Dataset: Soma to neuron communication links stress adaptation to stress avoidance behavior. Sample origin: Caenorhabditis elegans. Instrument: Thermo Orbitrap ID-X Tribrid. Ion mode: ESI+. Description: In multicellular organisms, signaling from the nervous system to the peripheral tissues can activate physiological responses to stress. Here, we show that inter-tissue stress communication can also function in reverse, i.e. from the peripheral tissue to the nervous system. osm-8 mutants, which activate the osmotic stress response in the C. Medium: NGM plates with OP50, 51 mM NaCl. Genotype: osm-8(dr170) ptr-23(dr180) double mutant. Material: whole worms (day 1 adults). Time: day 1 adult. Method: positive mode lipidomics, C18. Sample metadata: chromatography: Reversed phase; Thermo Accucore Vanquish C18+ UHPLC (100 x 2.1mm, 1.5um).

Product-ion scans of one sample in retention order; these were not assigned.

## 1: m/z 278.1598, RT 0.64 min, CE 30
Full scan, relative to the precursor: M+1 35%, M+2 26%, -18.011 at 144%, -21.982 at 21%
92.865:32 97.064:67 115.075:100 153.075:26 210.123:38

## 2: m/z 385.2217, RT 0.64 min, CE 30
50.901:50 97.065:52 109.065:100 118.065:92 124.039:84 133.087:55 165.165:51 268.082:68 311.039:59 344.115:52

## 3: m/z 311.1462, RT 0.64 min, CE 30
97.065:83 105.005:78 109.101:100 117.054:83 123.116:93 149.133:88 311.148:81

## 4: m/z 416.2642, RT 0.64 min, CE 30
88.112:3 89.060:4 119.085:100 120.089:55 123.117:5 133.086:4 135.081:2 202.107:7 216.123:7

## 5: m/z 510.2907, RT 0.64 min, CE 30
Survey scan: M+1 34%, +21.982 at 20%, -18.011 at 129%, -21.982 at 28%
74.525:94 83.824:93 100.238:88 113.060:100

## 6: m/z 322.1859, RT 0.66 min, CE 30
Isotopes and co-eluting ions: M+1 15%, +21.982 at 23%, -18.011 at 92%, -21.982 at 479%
61.924:77 99.044:84 111.080:79 150.150:93 166.073:99 322.190:100

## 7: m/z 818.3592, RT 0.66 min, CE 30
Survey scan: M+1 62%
104.106:3 113.059:100 123.838:3 136.869:3 159.157:3 173.096:14 184.073:68 184.857:4 305.154:6 340.284:3 688.291:4 729.315:4

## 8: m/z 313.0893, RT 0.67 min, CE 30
60.081:18 92.029:15 136.062:12 143.928:13 155.031:24 159.066:19 173.068:14 181.047:18 181.084:14 196.799:12 213.097:30 277.144:15 313.088:100

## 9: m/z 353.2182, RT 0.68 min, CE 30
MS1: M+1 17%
196.071:40 213.098:29 213.141:8 253.129:87 353.218:100

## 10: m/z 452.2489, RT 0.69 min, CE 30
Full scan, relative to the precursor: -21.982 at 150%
60.081:59 89.059:56 298.202:100 343.717:56

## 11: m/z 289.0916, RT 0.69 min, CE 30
60.081:100 102.092:80 102.128:80 103.133:58 106.086:85 189.074:82

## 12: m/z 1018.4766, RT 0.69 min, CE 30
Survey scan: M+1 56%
122.841:3 125.000:4 184.073:100 185.076:4 526.505:4 597.748:3 723.909:3

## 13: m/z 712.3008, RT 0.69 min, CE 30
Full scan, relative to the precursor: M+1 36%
79.983:15 81.063:15 99.038:15 136.062:98 184.073:100 209.060:55 298.097:34

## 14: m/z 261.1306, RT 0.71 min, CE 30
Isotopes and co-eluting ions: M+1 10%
60.081:1 88.925:1 116.070:2 144.044:2 261.131:100

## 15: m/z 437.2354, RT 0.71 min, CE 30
303.120:100

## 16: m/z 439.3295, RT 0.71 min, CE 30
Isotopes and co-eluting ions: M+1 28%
61.369:12 76.424:10 194.424:10 202.180:100 322.529:11

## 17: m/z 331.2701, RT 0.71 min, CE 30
60.080:23 102.128:100 118.122:19 234.008:10

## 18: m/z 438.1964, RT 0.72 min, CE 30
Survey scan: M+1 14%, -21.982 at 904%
299.074:1 304.121:1 438.194:100

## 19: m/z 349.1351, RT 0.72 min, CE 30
52.934:3 60.081:11 62.982:17 228.744:4 267.060:100 268.064:4 349.134:54

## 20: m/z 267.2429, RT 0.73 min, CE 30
60.081:4 62.982:76 119.044:7 129.073:3 249.232:7 267.243:100

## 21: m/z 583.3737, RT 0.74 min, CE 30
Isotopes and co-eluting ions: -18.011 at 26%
169.133:100 169.170:80 170.154:27 530.124:14

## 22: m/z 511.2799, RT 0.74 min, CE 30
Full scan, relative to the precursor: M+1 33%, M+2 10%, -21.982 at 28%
69.560:4 84.833:5 97.076:100 99.375:4 119.809:4 125.270:5 267.060:30

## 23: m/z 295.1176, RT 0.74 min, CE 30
89.017:37 92.032:30 123.062:29 132.843:31 133.065:100 226.991:28 265.755:26 289.032:25 295.115:58

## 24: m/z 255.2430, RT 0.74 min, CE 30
52.069:6 70.028:6 104.992:8 123.117:9 133.086:6 142.122:7 154.124:9 156.138:9 194.995:7 237.196:7 255.243:100

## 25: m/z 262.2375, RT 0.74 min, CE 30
102.091:38 104.992:66 116.070:73 198.124:28 230.150:47 262.236:100

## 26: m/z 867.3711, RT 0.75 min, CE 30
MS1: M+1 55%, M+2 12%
184.074:4 453.167:100 454.170:4

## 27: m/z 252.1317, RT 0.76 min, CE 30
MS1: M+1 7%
67.926:1 83.112:1 90.061:1 237.090:1 252.132:100

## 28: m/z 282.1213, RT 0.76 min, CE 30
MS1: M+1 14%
60.081:86 90.868:30 104.992:100 120.044:88 135.081:29 136.084:38 155.135:29 225.028:26 282.118:54

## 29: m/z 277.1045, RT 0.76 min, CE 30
130.088:15 142.086:13 146.154:15 149.023:25 166.921:14 277.106:100

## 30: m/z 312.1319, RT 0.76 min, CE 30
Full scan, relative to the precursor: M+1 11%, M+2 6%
113.915:47 123.116:58 155.032:100 159.065:59 181.047:78

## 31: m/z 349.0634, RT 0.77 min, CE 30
52.912:3 60.038:3 60.081:8 62.982:17 96.948:4 184.169:68 185.173:18 264.185:3 267.060:100 268.064:4

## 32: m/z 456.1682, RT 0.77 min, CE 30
53.914:13 102.092:25 456.169:100

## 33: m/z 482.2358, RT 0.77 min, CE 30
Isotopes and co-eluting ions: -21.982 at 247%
53.990:5 95.041:5 128.107:5 166.162:5 184.169:100 298.201:13 299.074:16 328.214:8 330.234:5 482.240:36

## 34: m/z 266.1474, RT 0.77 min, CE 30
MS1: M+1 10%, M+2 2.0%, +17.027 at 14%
62.982:19 80.957:16 89.059:18 104.992:100 186.996:14 241.113:13 250.218:14 251.186:14

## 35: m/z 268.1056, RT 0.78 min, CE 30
59.049:47 89.060:100 104.993:57 133.087:56 250.178:49 250.215:57

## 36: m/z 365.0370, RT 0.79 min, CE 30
60.081:55 102.091:100 109.007:37

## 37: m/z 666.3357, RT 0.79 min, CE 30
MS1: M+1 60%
184.073:33 252.132:100 253.136:6 437.194:36 654.553:6

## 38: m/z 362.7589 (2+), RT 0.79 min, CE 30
81.070:3 84.081:4 102.091:41 123.117:20 124.120:3 140.142:7 146.117:3 171.125:7 184.169:3 193.138:4 202.107:17 212.164:12 220.117:3 226.087:3 234.177:3 284.185:5 292.698:3 312.714:30 313.217:11 341.241:8 362.759:100 423.323:3 485.283:4 541.349:21 542.350:5 584.393:3 585.379:11 586.378:3

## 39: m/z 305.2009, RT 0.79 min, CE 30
63.939:5 105.070:6 168.130:5 245.889:5 281.862:5 305.202:100

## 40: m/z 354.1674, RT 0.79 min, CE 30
58.976:19 97.093:16 98.972:16 184.169:100 213.099:33 243.119:17 253.130:54 254.133:40 312.072:19

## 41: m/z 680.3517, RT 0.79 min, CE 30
86.096:10 184.073:100 184.170:27 266.148:15 437.192:56

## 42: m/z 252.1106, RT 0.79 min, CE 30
59.049:100 97.109:50 123.081:44 124.958:47 234.186:69 234.222:66

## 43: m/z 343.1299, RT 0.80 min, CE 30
83.108:28 88.112:36 116.070:39 199.144:38 201.160:97 216.124:30 240.954:26 245.941:25 260.150:48 264.093:28 343.129:100

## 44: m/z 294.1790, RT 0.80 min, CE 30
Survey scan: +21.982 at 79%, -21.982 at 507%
88.112:44 114.027:22 133.065:40 262.110:24 294.177:100

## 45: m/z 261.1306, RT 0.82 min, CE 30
81.900:28 88.076:40 130.086:46 144.044:65 144.101:53 154.159:100 155.163:52 243.215:49

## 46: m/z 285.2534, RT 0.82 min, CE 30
60.893:50 88.112:70 95.085:43 111.081:54 123.116:58 130.122:63 198.123:100

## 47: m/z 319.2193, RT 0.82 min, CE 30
218.130:15 219.131:28 243.133:17 273.125:16 280.751:11 319.220:100

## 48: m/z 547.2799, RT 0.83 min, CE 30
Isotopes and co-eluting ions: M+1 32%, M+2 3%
133.076:100

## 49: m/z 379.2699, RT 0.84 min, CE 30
69.070:19 90.114:6 111.117:12 196.071:25 379.270:100

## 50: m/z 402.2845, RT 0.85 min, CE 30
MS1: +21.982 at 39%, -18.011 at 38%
55.477:26 121.394:24 302.197:38 402.284:100

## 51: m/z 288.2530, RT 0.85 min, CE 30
68.986:34 88.076:34 106.086:100 111.081:38 123.117:36 128.070:60 174.215:39 175.150:35 227.200:33 235.168:43 288.255:63
